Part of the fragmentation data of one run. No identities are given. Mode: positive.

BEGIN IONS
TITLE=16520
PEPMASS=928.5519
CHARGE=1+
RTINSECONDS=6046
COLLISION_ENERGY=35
264.989 999
367.048 976
325.063 966
311.122 899
649.238 853
787.519 794
322.285 764
369.167 667
278.951 552
603.400 546
444.231 517
349.141 491
825.975 491
821.115 490
337.171 489
547.284 486
605.539 486
290.162 469
584.348 466
323.325 440
820.148 440
872.505 418
312.670 395
871.386 385
738.659 368
310.100 365
324.095 365
411.075 365
295.961 364
469.546 364
377.015 340
350.734 340
454.978 314
741.338 289
585.589 289
841.880 289
END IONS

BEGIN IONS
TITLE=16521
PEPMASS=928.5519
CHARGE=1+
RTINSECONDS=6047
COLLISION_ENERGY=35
912.784 999
352.146 422
278.815 417
262.943 401
335.185 390
628.568 345
309.046 317
911.551 316
413.305 303
899.736 287
538.550 267
323.888 243
870.666 240
295.858 217
735.648 205
650.184 187
872.260 178
369.234 177
570.115 177
767.730 168
384.784 168
549.810 167
454.979 159
715.952 141
411.760 140
631.931 132
821.415 123
456.095 114
264.328 114
453.042 113
677.321 104
577.513 95
592.177 95
741.586 95
595.078 95
543.123 95
END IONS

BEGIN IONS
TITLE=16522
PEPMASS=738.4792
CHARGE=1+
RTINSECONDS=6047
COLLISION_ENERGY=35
720.578 999
520.265 647
706.020 563
497.116 550
719.871 524
284.982 411
432.232 379
498.397 330
279.026 299
678.293 297
658.753 288
694.545 276
564.218 259
591.230 254
373.225 251
722.977 234
595.123 226
387.662 217
684.258 203
384.062 203
603.233 197
554.534 194
691.361 186
685.225 180
568.285 180
530.206 180
553.287 179
593.202 179
273.277 172
322.297 170
562.500 165
415.228 165
293.218 163
703.067 152
541.642 149
600.678 149
END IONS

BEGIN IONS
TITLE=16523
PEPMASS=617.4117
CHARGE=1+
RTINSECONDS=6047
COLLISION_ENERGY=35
559.094 999
599.369 977
557.279 464
529.553 313
311.252 309
485.544 291
559.729 276
357.173 270
389.710 219
217.212 216
425.294 214
515.279 210
588.471 175
430.652 164
264.859 146
381.137 145
555.621 143
525.452 133
429.356 130
213.239 125
489.367 125
347.284 125
363.178 125
304.910 110
401.395 101
563.561 100
417.444 99
190.867 94
421.390 91
205.156 90
505.169 89
191.974 89
573.776 89
281.211 73
297.899 69
355.439 69
END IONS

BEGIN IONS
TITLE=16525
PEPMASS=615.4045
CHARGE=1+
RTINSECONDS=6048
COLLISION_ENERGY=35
597.404 999
429.364 190
557.370 189
261.174 74
377.304 52
389.333 51
579.314 43
363.256 39
447.373 39
351.154 38
247.221 37
539.467 36
299.188 36
555.307 34
497.460 33
END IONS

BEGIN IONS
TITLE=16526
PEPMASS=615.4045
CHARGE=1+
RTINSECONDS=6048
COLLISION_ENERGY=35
558.579 999
598.419 972
430.284 291
557.900 240
299.744 158
366.118 147
452.725 127
516.429 108
524.372 103
572.495 98
457.410 92
348.402 89
556.585 85
304.121 80
233.241 76
285.268 76
390.312 71
322.134 69
472.040 67
388.714 67
552.527 65
312.154 63
261.026 60
446.360 59
310.102 59
469.450 57
584.699 56
378.268 55
570.679 54
503.680 54
317.293 54
528.744 52
339.149 52
465.280 52
443.809 51
221.049 48
END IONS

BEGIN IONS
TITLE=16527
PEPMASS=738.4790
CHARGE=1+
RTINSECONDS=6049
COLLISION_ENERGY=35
720.507 999
657.280 545
703.275 342
692.358 325
664.563 308
569.951 299
721.292 292
400.472 287
545.215 269
719.813 260
688.375 242
608.287 241
308.894 239
647.564 228
211.199 203
528.396 193
681.687 190
440.979 185
235.050 176
639.238 172
679.628 171
619.469 154
475.380 148
606.115 136
568.325 135
678.569 130
550.453 128
267.251 123
671.878 123
314.099 123
513.611 123
702.388 112
431.216 111
502.354 106
543.443 106
336.398 101
END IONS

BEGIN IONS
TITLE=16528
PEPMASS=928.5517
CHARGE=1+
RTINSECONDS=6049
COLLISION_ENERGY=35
323.165 999
777.674 941
309.116 798
773.019 775
912.243 770
265.040 740
645.513 734
366.920 662
884.438 553
648.373 508
870.797 507
310.886 502
737.321 472
822.594 459
730.823 431
278.929 418
685.487 418
872.740 391
816.220 372
326.290 370
738.792 367
844.349 351
646.640 351
474.446 348
757.817 331
900.561 331
412.281 330
871.848 329
718.921 312
750.294 290
263.912 289
343.025 270
323.927 250
654.348 250
359.050 250
566.940 247
END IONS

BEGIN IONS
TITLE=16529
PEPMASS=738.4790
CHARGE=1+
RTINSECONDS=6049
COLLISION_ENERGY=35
721.517 999
720.497 728
689.585 545
549.291 404
609.277 387
693.544 384
651.647 380
403.044 363
503.782 356
707.405 355
527.285 343
453.473 316
551.189 307
409.652 296
525.471 286
471.544 283
493.148 279
519.213 270
679.352 250
377.372 247
539.353 224
535.310 222
533.499 219
621.436 215
445.670 212
467.188 202
349.236 199
665.344 198
722.604 198
636.804 195
500.408 185
281.298 183
628.542 182
681.569 177
672.632 162
607.324 158
END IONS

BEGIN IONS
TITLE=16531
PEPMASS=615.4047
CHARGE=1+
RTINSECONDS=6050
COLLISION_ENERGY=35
597.461 999
557.434 967
429.420 172
555.382 77
311.347 69
221.204 63
275.273 62
539.363 58
351.280 57
513.203 52
447.535 48
307.339 48
247.311 45
363.270 42
261.078 41
364.141 41
598.535 39
195.140 38
235.077 36
299.240 36
323.311 35
523.152 33
297.029 32
389.288 32
269.178 30
497.474 30
END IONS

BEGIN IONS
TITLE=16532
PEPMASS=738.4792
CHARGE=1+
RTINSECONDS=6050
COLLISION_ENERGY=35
639.247 999
720.539 919
436.274 668
651.641 640
692.640 599
685.291 466
719.402 422
494.436 404
459.072 316
309.268 290
505.346 275
704.337 269
324.141 266
357.224 245
410.096 238
409.332 236
611.099 221
597.217 213
605.924 200
470.355 192
472.171 191
518.062 183
675.289 183
498.450 177
456.333 177
702.119 175
660.527 172
521.071 172
680.518 169
540.871 168
677.551 165
413.412 162
234.794 161
440.147 160
671.573 154
694.583 154
END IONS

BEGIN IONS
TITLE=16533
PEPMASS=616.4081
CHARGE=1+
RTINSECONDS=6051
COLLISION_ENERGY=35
558.543 999
598.248 752
335.326 575
309.315 464
299.340 154
444.499 139
556.461 133
516.517 122
287.193 119
352.366 119
448.517 110
364.222 92
291.179 91
514.395 89
345.308 88
430.402 86
223.229 81
314.237 80
574.720 74
446.183 73
478.353 71
510.164 68
273.281 67
483.029 67
529.316 67
376.150 66
453.141 65
349.976 62
424.306 62
271.280 62
221.938 59
360.267 59
431.749 57
447.396 54
391.368 53
485.724 53
END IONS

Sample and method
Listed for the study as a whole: Petroselinum crispum, blank sample
MS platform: LTQ-FT (Thermo Fisher Scientific)
This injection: treatment: greenhouse grown, 34S labeled; cultivar: Paramount; organism: Petroselinum crispum; tissue: shoot
Dataset: LC-MS analysis of parsley
